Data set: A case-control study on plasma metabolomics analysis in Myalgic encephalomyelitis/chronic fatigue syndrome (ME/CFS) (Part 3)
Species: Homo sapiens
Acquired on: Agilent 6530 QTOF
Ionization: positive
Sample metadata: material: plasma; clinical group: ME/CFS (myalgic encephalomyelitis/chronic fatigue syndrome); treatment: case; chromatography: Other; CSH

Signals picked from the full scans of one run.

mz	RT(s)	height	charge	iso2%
125.092	55	8.1e3	-	-
274.034	55	5.4e3	-	-
276.196	55	2.9e3	-	-
350.295	56	7.4e3	-	-
152.053	56	3.2e3	-	-
748.040	56	2.6e3	-	-
283.180	56	2.4e3	-	-
150.106	57	2.7e3	-	-
239.151	57	3.2e3	-	-
224.128	57	2.4e3	-	-
272.262	58	3.5e3	-	-
218.123	58	2.5e3	-	-
179.126	58	2.3e3	-	-
542.324	58	7.9e3	1	-
136.066	58	3.1e3	-	-
518.322	59	5.1e3	-	-
167.101	59	3.2e3	-	-
167.015	59	2.5e3	-	-
299.254	59	2.2e3	-	-
212.192	60	4.4e3	-	-
228.198	61	3.4e3	-	-
565.946	61	4.1e3	-	-
316.228	62	6.3e3	-	-
135.082	62	3.7e3	-	-
228.108	62	2.9e3	-	-
524.885	62	3.0e3	-	-
520.886	62	2.2e3	-	-
348.308	63	2.4e3	-	-
239.150	63	3.4e3	-	-
270.203	64	5.5e3	-	-
276.199	64	3.9e3	-	-
331.282	64	3.7e3	-	-
272.265	64	3.1e3	-	-
380.278	64	2.9e3	-	-
382.318	64	2.3e3	-	-
272.143	64	2.3e3	-	-
231.142	64	2.3e3	-	-
275.276	64	6.1e3	-	-
222.115	64	3.6e3	-	-
168.114	64	2.6e3	-	-
338.287	64	2.5e3	-	-
250.987	65	6.6e3	-	-
509.476	65	5.0e3	-	-
226.209	65	4.2e3	-	-
214.091	65	3.9e3	-	-
167.012	65	2.8e3	-	-
308.207	65	2.4e3	-	-
138.125	66	4.5e3	-	-
354.278	66	3.6e3	-	-
224.129	66	2.9e3	-	-
159.033	66	2.5e3	-	-
272.259	67	3.9e3	-	-
255.231	67	3.9e3	-	-
304.302	67	2.5e3	-	-
242.122	67	4.8e3	-	-
372.309	67	3.9e3	-	-
547.923	68	2.6e3	1	-
246.241	68	2.9e3	-	-
391.281	69	5.1e3	1	-
162.117	69	2.9e3	-	-
369.225	69	5.3e3	-	-
139.122	69	4.7e3	-	-
253.233	69	4.7e3	-	-
434.346	69	3.8e3	-	-
168.117	70	2.2e3	-	-
130.102	70	3.1e3	-	-
163.096	70	2.2e3	-	-
242.119	71	5.2e3	-	-
526.291	71	4.4e3	-	-
550.930	71	2.9e3	-	-
663.451	71	2.4e3	-	-
167.017	71	2.3e3	-	-
371.246	72	9.3e3	1	-
331.280	72	3.2e3	-	-
270.020	72	2.5e3	-	-
250.987	72	5.3e3	-	-
125.095	73	7.2e3	-	-
283.261	73	4.1e3	-	-
633.227	73	3.8e3	-	-
308.209	73	2.7e3	-	-
547.338	73	2.2e3	-	-
628.343	74	5.3e3	-	-
218.120	74	2.6e3	-	-
703.162	74	4.7e3	1	79
523.878	74	3.0e3	-	-
157.108	74	2.8e3	-	-
371.240	74	2.6e3	-	-
399.249	75	4.5e3	-	-
626.302	75	3.8e3	1	-
217.106	75	2.5e3	-	-
645.204	75	2.4e3	-	-
275.275	75	6.2e3	-	-
466.293	75	4.0e3	-	-
152.053	75	3.7e3	-	-
522.880	76	7.1e3	-	-
125.089	76	6.5e3	-	-
478.294	76	5.8e3	1	-
572.338	76	3.3e3	-	-
486.352	76	2.9e3	-	-
228.203	76	2.8e3	-	-
